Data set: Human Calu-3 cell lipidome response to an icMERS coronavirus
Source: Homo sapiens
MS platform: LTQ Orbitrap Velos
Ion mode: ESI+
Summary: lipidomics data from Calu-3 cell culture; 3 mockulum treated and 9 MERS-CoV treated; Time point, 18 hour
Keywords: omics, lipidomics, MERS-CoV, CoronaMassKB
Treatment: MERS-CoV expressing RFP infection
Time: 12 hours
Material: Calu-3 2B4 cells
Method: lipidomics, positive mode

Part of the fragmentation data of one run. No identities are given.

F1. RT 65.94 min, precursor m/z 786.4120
**top [> 50 %]** 786.4102
**high [20–50 %]** 183.9937, 392.2968, 448.3809
**mid [5–20 %]** 395.3440, 420.3513, 474.4069, 768.7064
**low [≤ 5 %]** 339.2812, 364.2363, 476.4601, 645.6907, 726.6038, 767.7787

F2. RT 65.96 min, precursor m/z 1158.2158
**top [> 50 %]** 532.5500, 533.4724, 1140.0859
**high [20–50 %]** 827.5690, 1097.9591, 1123.2289, 1141.2529
**mid [5–20 %]** 452.3733, 826.5623, 1040.4640, 1084.6956, 1101.8030, 1113.3413, 1122.1438

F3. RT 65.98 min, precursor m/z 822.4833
**top [> 50 %]** 183.9854, 763.6586, 779.7327
**mid [5–20 %]** 521.5721, 549.6372, 681.7531, 724.7024, 762.7824, 804.0894, 804.9266
**low [≤ 5 %]** 523.5866, 548.6382, 639.5568, 764.4083

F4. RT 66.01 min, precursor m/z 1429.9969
**top [> 50 %]** 905.8434, 906.8921
**high [20–50 %]** 575.6073, 576.6960, 601.7081, 603.7245, 904.9803, 1412.1906
**mid [5–20 %]** 577.6141, 602.6351, 830.8934, 1396.2552, 1397.2336, 1411.4205

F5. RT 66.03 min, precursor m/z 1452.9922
**top [> 50 %]** 850.5798, 851.5466, 852.5153, 876.6036, 877.6001, 878.6484
**high [20–50 %]** 576.5410, 577.5358, 601.5646, 602.6807, 603.6305, 849.5812, 853.6071, 879.6365

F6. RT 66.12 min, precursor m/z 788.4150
**top [> 50 %]** 184.0734
**mid [5–20 %]** 788.4178
**low [≤ 5 %]** 185.0773

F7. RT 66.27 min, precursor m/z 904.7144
**top [> 50 %]** 184.0043, 844.7457, 845.7852
**high [20–50 %]** 886.9273
**mid [5–20 %]** 577.7063, 578.7021, 594.6124, 721.7951, 763.8386, 843.8427, 885.9679, 887.8954
**low [≤ 5 %]** 647.6973, 846.9266

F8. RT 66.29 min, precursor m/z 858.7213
**top [> 50 %]** 183.9932
**mid [5–20 %]** 184.9767, 186.0701, 840.8783
**low [≤ 5 %]** 717.8163, 799.7548, 815.6570

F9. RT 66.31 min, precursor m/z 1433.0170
**top [> 50 %]** 850.6934, 857.5708, 858.4648, 1414.3712, 1415.1217
**high [20–50 %]** 849.7771, 885.5188, 908.9259, 1185.2711, 1243.6383, 1372.9268, 1373.7482, 1415.9626
**mid [5–20 %]** 1345.0532

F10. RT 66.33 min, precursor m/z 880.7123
**top [> 50 %]** 820.7407, 821.6906
**high [20–50 %]** 184.0071
**mid [5–20 %]** 739.6869, 819.7242
**low [≤ 5 %]** 862.8223

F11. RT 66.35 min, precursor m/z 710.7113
**top [> 50 %]** 439.4500, 465.4587, 654.5939, 692.6102, 693.6663
**high [20–50 %]** 411.4116, 437.4741, 467.4537, 479.5456, 493.4692, 521.4762, 549.6431, 652.6620, 669.3176

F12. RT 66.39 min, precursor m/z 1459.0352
**top [> 50 %]** 867.4897, 871.5072, 885.4276
**high [20–50 %]** 575.5633, 853.6077, 857.5250, 858.4583, 899.6423, 1441.2863
**mid [5–20 %]** 839.5436, 850.6067, 866.6316, 881.3973, 884.5371

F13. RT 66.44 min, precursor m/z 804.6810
**top [> 50 %]** 184.0032
**high [20–50 %]** 605.6260
**mid [5–20 %]** 663.6971
**low [≤ 5 %]** 184.9657, 786.8061

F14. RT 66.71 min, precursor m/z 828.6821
**top [> 50 %]** 183.9440
**mid [5–20 %]** 687.7321, 768.7255, 769.6913, 810.8759
**low [≤ 5 %]** 629.5892, 809.9850

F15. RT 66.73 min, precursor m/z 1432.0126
**top [> 50 %]** 605.6486, 857.4702, 1413.3619
**high [20–50 %]** 575.6376, 604.6762, 825.4646, 880.8351, 882.8074, 966.8792, 1036.8375, 1259.3219, 1370.1558, 1371.2692, 1414.1907

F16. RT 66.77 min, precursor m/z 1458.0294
**top [> 50 %]** 602.6288, 604.6919, 851.5513, 857.6235, 875.5814, 880.6620, 1440.1617
**high [20–50 %]** 601.5764, 603.6111, 852.5309, 853.5140, 881.6426, 883.6509, 1439.1036

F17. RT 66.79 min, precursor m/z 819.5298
**top [> 50 %]** 445.4451, 463.4346, 673.6791, 695.6807
**high [20–50 %]** 183.9466
**mid [5–20 %]** 321.9488, 634.6337, 759.5961, 800.8201, 801.8200, 802.5543
**low [≤ 5 %]** 185.0175, 678.7426, 760.6357

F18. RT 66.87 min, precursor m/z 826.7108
**top [> 50 %]** 184.0735
**high [20–50 %]** 146.9820, 551.5030, 621.6177, 767.5924
**mid [5–20 %]** 222.0140, 553.4463, 643.6005
**low [≤ 5 %]** 111.0439, 129.0545, 441.3205, 605.5512

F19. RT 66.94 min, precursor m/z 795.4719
**top [> 50 %]** 183.9793, 421.3975, 648.6698, 670.6676, 735.5417, 736.5901
**high [20–50 %]** 403.4726, 649.7065, 654.6682, 671.6736, 776.7882, 777.7421
**mid [5–20 %]** 738.6859, 739.6936

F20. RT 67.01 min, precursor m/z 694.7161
**top [> 50 %]** 636.7687, 676.7500
**high [20–50 %]** 677.6555
**mid [5–20 %]** 309.3323, 337.3873, 338.3302, 339.3026, 438.4888, 631.5765, 634.5487, 636.1302, 658.7603, 659.7671, 676.1360

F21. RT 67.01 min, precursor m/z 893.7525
**top [> 50 %]** 184.0733
**mid [5–20 %]** 146.9817, 185.0769, 524.5765, 711.6224
**low [≤ 5 %]** 659.9405, 688.6387

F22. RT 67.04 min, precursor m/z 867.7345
**top [> 50 %]** 184.0734, 684.6625, 808.6550
**high [20–50 %]** 146.9819
**mid [5–20 %]** 185.0775, 207.9995, 599.4984, 662.6888, 683.6499
**low [≤ 5 %]** 723.4984, 726.6458, 743.6252, 782.5649

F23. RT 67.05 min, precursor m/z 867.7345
**top [> 50 %]** 808.7018
**mid [5–20 %]** 743.7070, 782.7806, 807.6246, 849.8896
**low [≤ 5 %]** 684.7732, 726.7145, 824.6820, 849.0645

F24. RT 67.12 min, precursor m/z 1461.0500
**top [> 50 %]** 857.6492, 858.5386, 872.4832, 885.6189, 886.6318, 1443.2146
**high [20–50 %]** 576.5891, 853.6720, 860.6040, 871.6519, 875.5024, 878.6660, 899.4980, 1401.4399

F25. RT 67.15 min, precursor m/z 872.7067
**top [> 50 %]** 184.0145
**mid [5–20 %]** 687.7653, 813.8356, 854.0006, 854.9404
**low [≤ 5 %]** 608.5410, 812.8542, 814.8845, 855.8639

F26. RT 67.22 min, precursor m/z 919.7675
**top [> 50 %]** 639.2070, 859.8109, 860.7805, 861.7297, 901.9078
**high [20–50 %]** 637.6332, 663.5835, 737.7025, 832.7215, 837.7648, 901.0328, 902.9891
**mid [5–20 %]** 550.7183, 640.2457

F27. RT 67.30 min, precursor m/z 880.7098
**top [> 50 %]** 184.0110, 820.7789, 821.7454
**mid [5–20 %]** 580.5679, 581.5759, 604.6614, 605.6423, 739.7385, 819.8458, 837.6812
**low [≤ 5 %]** 603.6580, 862.9144

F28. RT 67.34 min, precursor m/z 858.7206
**top [> 50 %]** 184.0090, 717.7471
**mid [5–20 %]** 184.9916, 185.9740, 840.8771
**low [≤ 5 %]** 601.7050, 839.9587

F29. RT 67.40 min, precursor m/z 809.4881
**top [> 50 %]** 435.4808
**high [20–50 %]** 417.5057
**mid [5–20 %]** 340.0129, 792.3622

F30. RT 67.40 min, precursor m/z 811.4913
**top [> 50 %]** 437.5170
**high [20–50 %]** 751.6957, 794.5396
**mid [5–20 %]** 340.1673, 341.1425, 342.0755, 627.8610, 752.8662, 767.8044, 793.6520
**low [≤ 5 %]** 306.3531, 768.8644, 792.3716
